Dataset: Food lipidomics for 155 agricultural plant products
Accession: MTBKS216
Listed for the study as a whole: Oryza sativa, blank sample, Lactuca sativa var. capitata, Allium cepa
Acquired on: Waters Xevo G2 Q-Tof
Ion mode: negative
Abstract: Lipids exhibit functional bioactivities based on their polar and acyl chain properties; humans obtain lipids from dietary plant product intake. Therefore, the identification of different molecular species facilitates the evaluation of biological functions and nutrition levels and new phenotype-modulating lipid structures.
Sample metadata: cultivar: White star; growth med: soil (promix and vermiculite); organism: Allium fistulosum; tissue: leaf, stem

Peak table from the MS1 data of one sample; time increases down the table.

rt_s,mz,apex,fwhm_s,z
434,819.5833,5.1e2,2,-
434,938.5254,4.0e2,2,-
434,1445.9258,4.6e2,4,-
434,159.9752,3.0e2,2,-
434,142.8839,4.0e2,5,-
434,485.2816,3.0e2,2,-
434,1567.9237,2.7e2,2,-
434,320.7199,2.8e2,3,-
435,694.4592,2.3e2,2,-
435,871.6415,2.1e2,5,-
435,162.8421,2.1e2,4,-
435,1446.9778,6.0e2,1,-
435,938.5457,3.4e2,1,-
435,199.8052,4.6e2,3,-
435,670.4436,3.3e2,2,-
435,123.0578,3.8e2,1,-
435,144.8840,3.3e2,3,-
436,694.4450,2.6e2,2,-
436,261.8946,2.3e2,2,-
436,142.8803,4.2e2,2,-
436,1545.9554,3.2e2,2,-
436,121.0397,2.7e2,2,-
436,144.8807,3.4e2,1,-
437,937.5357,6.4e2,2,-
437,159.9713,6.2e2,1,-
437,870.6179,3.7e2,3,-
437,696.4717,2.7e2,2,-
437,322.7115,4.1e2,3,-
437,938.5313,3.7e2,2,1
437,931.6960,2.0e2,2,-
438,1090.8330,3.0e2,2,-
438,134.0360,2.8e2,3,-
438,826.5627,2.3e2,3,-
438,221.8449,4.7e2,3,-
438,1450.9835,4.1e2,3,-
438,693.4586,4.8e2,3,-
438,106.0437,2.3e2,1,-
439,124.0494,7.4e2,2,-
439,322.7175,3.3e2,4,-
439,1423.9337,2.9e2,2,-
439,1446.9282,3.4e2,2,-
439,162.8905,2.0e2,2,-
439,121.0286,2.1e2,2,-
440,122.0339,2.4e2,3,-
440,187.9380,2.1e2,2,-
440,937.5382,5.1e2,2,-
440,670.4522,4.0e2,3,-
440,156.9794,3.3e2,3,-
440,672.4679,6.6e2,3,-
441,142.8814,2.8e2,5,-
441,951.5175,3.3e2,2,-
441,187.9434,2.2e2,3,-
441,257.8204,1.9e2,1,-
441,697.4776,3.9e2,4,-
441,1445.9559,4.9e2,2,-
441,124.0516,2.6e2,1,-
441,1470.9646,2.4e2,2,1
442,130.0375,3.4e2,2,-
442,134.0371,2.7e2,3,-
442,219.8471,8.1e2,5,-
442,157.9275,3.6e2,2,-
442,164.8394,1.9e2,2,-
443,793.4424,7.2e2,2,-
443,507.5175,5.5e2,3,-
443,148.0517,3.2e2,1,-
443,137.0364,2.4e2,3,-
443,125.0335,4.2e2,2,-
443,481.4309,2.7e2,2,-
443,201.7990,2.5e2,2,-
443,929.7354,2.4e2,2,-
443,938.5474,3.7e2,4,-
443,1450.9717,5.8e2,8,-
444,123.0592,5.1e2,2,-
444,1452.0030,2.4e2,1,-
444,672.4614,3.6e2,1,-
444,1446.9577,3.5e2,2,-
445,694.4532,5.2e2,3,-
445,221.8450,4.7e2,3,-
445,322.7117,3.9e2,5,-
445,219.8490,3.0e2,4,-
445,951.5103,1.9e2,2,-
445,631.6031,7.0e2,5,-
445,195.8137,6.6e2,6,-
445,139.0083,2.8e2,2,-
445,693.4491,5.3e2,2,-
445,792.5264,2.0e2,1,-
446,142.8835,4.0e2,1,-
446,1065.8330,2.0e2,3,-
446,182.8366,2.5e2,1,-
446,938.5390,3.2e2,4,-
447,670.4475,4.7e2,2,-
447,663.6361,2.4e2,3,-
447,263.8887,2.4e2,2,-
447,632.6037,3.9e2,2,-
448,693.4605,6.3e2,2,-
448,955.7498,4.1e2,2,-
448,802.5534,5.5e2,2,-
448,160.8415,3.1e2,1,-
448,672.5896,2.0e2,4,-
448,261.8924,2.0e2,4,-
